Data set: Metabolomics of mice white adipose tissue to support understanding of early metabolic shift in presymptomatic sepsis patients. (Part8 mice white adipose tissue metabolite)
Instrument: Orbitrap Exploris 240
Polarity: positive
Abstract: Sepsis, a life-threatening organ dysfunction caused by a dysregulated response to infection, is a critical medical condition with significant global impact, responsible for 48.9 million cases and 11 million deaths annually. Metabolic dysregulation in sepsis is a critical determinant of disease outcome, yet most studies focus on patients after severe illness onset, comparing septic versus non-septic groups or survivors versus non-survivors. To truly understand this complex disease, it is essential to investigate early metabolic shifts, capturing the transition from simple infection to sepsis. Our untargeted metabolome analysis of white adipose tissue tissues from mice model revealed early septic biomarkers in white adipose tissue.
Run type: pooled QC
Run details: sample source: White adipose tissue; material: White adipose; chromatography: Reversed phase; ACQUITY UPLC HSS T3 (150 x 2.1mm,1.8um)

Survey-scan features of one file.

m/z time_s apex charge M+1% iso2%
292.285 672 3.9e5 - - -
659.287 672 3.4e5 - - -
637.305 672 3.0e5 1 30 -
512.316 672 1.4e5 - - -
479.371 672 7.2e4 - - -
584.437 672 2.4e5 1 35 -
675.262 672 1.6e5 - - -
407.337 672 1.1e5 - - -
668.347 672 8.7e4 - - -
619.527 672 8.5e4 - - -
253.142 672 7.1e4 - - -
363.311 673 6.2e5 1 22 -
678.338 673 4.4e5 - - -
776.473 673 4.4e5 1 57 -
477.301 673 1.1e5 - - -
337.272 673 8.9e4 - - -
624.236 673 8.4e4 - - -
257.248 673 8.3e4 - - -
564.359 673 8.1e4 - - -
306.300 673 8.1e4 - - -
190.988 673 7.5e4 - - -
127.112 673 7.0e4 - - -
756.554 673 7.0e4 - - -
336.311 674 6.9e5 1 23 -
341.266 674 1.0e5 - - -
389.306 674 9.7e4 - - -
125.032 674 7.0e4 - - -
732.447 675 3.9e5 1 53 -
115.039 675 1.5e5 - - -
434.852 675 8.2e4 - - -
411.319 675 7.6e4 - - -
491.309 675 7.3e4 - - -
579.361 675 7.5e4 - - -
491.429 676 1.6e5 - - -
470.351 676 1.1e5 - - -
213.160 676 8.0e4 - - -
237.221 676 8.0e4 - - -
243.195 676 7.8e4 - - -
269.248 677 4.0e5 - - -
309.240 677 1.2e5 - - -
433.332 677 8.2e4 - - -
557.348 677 1.3e5 - - -
556.342 677 1.2e5 - - -
315.253 677 9.1e4 - - -
197.154 677 7.6e4 - - -
521.773 677 7.1e4 - - -
688.421 678 3.1e5 1 59 -
280.263 678 2.1e5 - - -
448.336 678 1.2e5 - - -
87.084 679 2.1e5 - - -
294.920 679 1.0e5 - - -
834.616 679 9.0e4 - - -
609.881 679 8.0e4 - - -
644.395 680 2.3e5 1 63 -
349.238 680 1.6e5 - - -
426.324 680 1.6e5 - - -
600.368 680 1.5e5 - - -
601.373 680 1.2e5 - - -
70.065 680 9.3e4 - - -
193.122 680 7.9e4 - - -
113.096 680 7.8e4 - - -
507.793 680 7.4e4 - - -
734.570 680 7.1e4 - - -
87.077 681 2.4e5 - - -
183.138 681 8.0e4 - - -
115.038 681 1.3e5 - - -
404.311 681 1.2e5 - - -
452.358 681 9.8e4 - - -
111.080 681 8.7e4 - - -
478.368 681 8.3e4 - - -
281.912 681 8.1e4 - - -
483.409 681 7.4e4 - - -
237.185 682 7.2e4 - - -
469.329 683 9.0e4 - - -
257.190 683 7.7e4 - - -
297.242 683 7.6e4 - - -
490.426 683 3.9e5 - - -
289.274 683 2.1e5 - - -
790.588 683 1.4e5 1 48 -
536.389 683 7.1e4 - - -
746.562 684 3.0e5 1 43 -
131.070 684 7.5e4 - - -
183.174 685 7.3e4 - - -
109.065 685 7.7e4 - - -
209.190 685 7.6e4 - - -
163.075 686 9.7e4 - - -
296.899 686 8.6e4 - - -
470.351 687 8.6e4 - - -
300.290 687 7.8e4 - - -
196.126 687 7.4e4 - - -
702.536 687 4.0e5 1 40 -
258.215 687 7.9e4 - - -
716.438 687 7.7e4 - - -
359.243 688 7.4e4 - - -
658.510 689 5.4e5 1 35 -
337.932 689 7.2e4 - - -
199.126 689 7.7e4 - - -
423.275 689 7.5e4 - - -
518.813 689 7.4e4 - - -
181.987 689 7.0e4 - - -
614.484 690 7.1e5 1 33 -
553.407 690 4.8e5 - - -
315.134 690 8.6e4 - - -
253.180 690 8.2e4 - - -
177.956 690 7.2e4 - - -
103.075 690 7.0e4 - - -
548.452 693 2.4e5 1 33 -
513.415 693 1.8e5 - - -
703.575 693 1.7e5 - - -
554.409 693 1.6e5 - - -
512.795 693 9.3e4 - - -
595.372 693 8.5e4 - - -
470.351 693 8.3e4 - - -
587.868 693 7.7e4 - - -
747.566 693 7.2e4 - - -
148.097 693 7.0e4 - - -
319.284 694 8.0e4 - - -
267.231 694 7.6e4 - - -
287.269 694 7.1e4 - - -
526.431 695 8.2e5 1 34 -
115.039 695 1.3e5 - - -
507.793 695 7.1e4 - - -
144.983 696 8.7e4 - - -
482.405 697 8.1e5 1 30 -
522.355 697 4.0e5 1 34 -
448.336 697 9.2e4 - - -
704.579 697 7.5e4 - - -
472.780 697 9.3e4 - - -
619.527 697 8.0e4 - - -
579.361 697 7.8e4 - - -
88.022 697 7.4e4 - - -
143.107 697 7.2e4 - - -
371.363 698 2.7e5 1 29 -
513.322 698 9.9e4 - - -
287.149 698 7.2e4 - - -
438.379 699 5.6e5 1 36 -
340.358 699 1.9e5 - - -
255.232 699 4.5e5 - - -
272.258 699 2.3e5 - - -
237.221 699 1.5e5 - - -
444.405 699 1.0e5 - - -
163.075 699 7.1e4 - - -
377.326 700 1.5e5 - - -
277.214 700 1.1e5 - - -
213.160 700 7.9e4 - - -
337.235 700 8.7e4 - - -
98.079 700 8.4e4 - - -
339.251 700 8.1e4 - - -
315.253 701 5.1e5 1 22 -
427.378 701 2.3e5 1 31 -
139.112 701 9.4e4 - - -
518.813 701 7.1e4 - - -
127.075 701 7.0e4 - - -
241.180 702 7.9e4 - - -
746.563 702 2.4e5 1 46 -
402.358 702 9.7e4 - - -
199.133 702 8.6e4 - - -
129.091 702 8.6e4 - - -
253.143 702 7.4e4 - - -
253.180 702 7.1e4 - - -
393.298 703 2.5e5 1 25 -
291.195 703 8.0e4 - - -
127.112 703 7.6e4 - - -
270.316 704 1.2e5 - - -
573.358 704 8.9e4 - - -
491.309 704 8.8e4 - - -
325.199 704 7.2e4 - - -
200.164 704 7.2e4 - - -
449.360 704 1.2e5 - - -
388.342 704 9.8e4 - - -
371.101 705 3.7e5 1 26 -
372.319 705 2.9e5 - - -
537.149 705 1.1e5 - - -
193.970 705 7.4e4 - - -
554.176 706 7.1e5 1 45 31
658.510 706 5.1e5 - - -
702.537 706 3.9e5 - - -
535.335 706 9.8e4 - - -
473.399 706 1.4e5 - - -
311.164 707 1.5e5 - - -
446.802 707 7.7e4 - - -
246.862 707 7.6e4 - - -
551.345 708 8.8e4 - - -
434.852 708 8.7e4 - - -
93.070 708 7.3e4 - - -
336.326 708 7.2e4 - - -
369.384 709 2.3e5 1 27 -
430.389 710 7.0e5 1 31 -
614.484 710 6.2e5 1 39 -
331.889 710 7.0e4 - - -
570.458 711 7.7e5 1 34 -
271.206 711 1.1e5 - - -
268.227 711 8.0e4 - - -
543.842 711 7.2e4 - - -
556.442 711 7.0e4 - - -
730.531 712 1.1e5 - - -
579.361 712 7.3e4 - - -
163.075 712 7.0e4 - - -
115.039 713 1.3e5 - - -
72.044 713 9.8e4 - - -
